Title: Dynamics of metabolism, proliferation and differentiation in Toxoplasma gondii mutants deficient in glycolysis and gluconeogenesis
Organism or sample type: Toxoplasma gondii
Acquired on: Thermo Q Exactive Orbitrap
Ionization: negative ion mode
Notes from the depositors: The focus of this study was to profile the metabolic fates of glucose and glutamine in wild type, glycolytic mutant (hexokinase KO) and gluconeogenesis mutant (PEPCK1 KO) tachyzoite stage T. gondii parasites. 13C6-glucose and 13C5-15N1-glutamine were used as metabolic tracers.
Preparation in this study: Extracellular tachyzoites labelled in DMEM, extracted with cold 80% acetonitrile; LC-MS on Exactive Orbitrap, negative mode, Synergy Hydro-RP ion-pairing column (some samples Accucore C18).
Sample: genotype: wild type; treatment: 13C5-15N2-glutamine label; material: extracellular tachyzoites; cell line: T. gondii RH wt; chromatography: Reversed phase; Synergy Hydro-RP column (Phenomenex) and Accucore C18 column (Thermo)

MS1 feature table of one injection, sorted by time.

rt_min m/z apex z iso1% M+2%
15.74 277.145 2.0e5 1 23 -
15.74 845.677 9.2e4 - - -
15.74 590.339 4.3e4 - - -
15.74 296.890 3.9e4 - - -
15.74 540.331 3.4e4 - - -
15.75 165.891 3.4e5 - - -
15.75 390.269 7.3e4 - - -
15.75 490.072 4.9e4 - - -
15.75 809.520 3.4e4 - - -
15.75 621.335 7.1e4 - - -
15.75 390.171 4.1e4 - - -
15.75 223.134 3.4e4 - - -
15.76 953.538 4.6e4 - - -
15.76 197.118 3.8e4 - - -
15.76 829.529 3.6e4 - - -
15.76 742.541 3.8e4 - - -
15.77 119.946 4.0e4 - - -
15.77 298.157 2.9e5 - - -
15.78 541.187 4.8e4 - - -
15.78 229.144 3.8e4 - - -
15.78 255.233 3.6e4 - - -
15.78 463.355 3.5e4 - - -
15.78 488.075 5.2e4 - - -
15.78 293.140 4.0e4 - - -
15.78 223.170 5.7e4 - - -
15.78 197.081 4.5e4 - - -
15.79 783.491 4.1e4 - - -
15.79 416.285 3.7e4 - - -
15.79 760.515 3.6e4 - - -
15.79 123.008 5.3e4 - - -
15.79 201.076 4.2e4 - - -
15.79 351.231 3.7e4 - - -
15.80 224.803 2.9e5 - - -
15.80 246.848 2.0e5 - - -
15.80 226.801 1.9e5 - - -
15.80 327.233 1.3e5 - - -
15.80 721.506 8.9e4 - - -
15.80 243.197 3.9e4 - - -
15.80 159.869 3.0e5 - - -
15.80 831.661 1.3e5 - - -
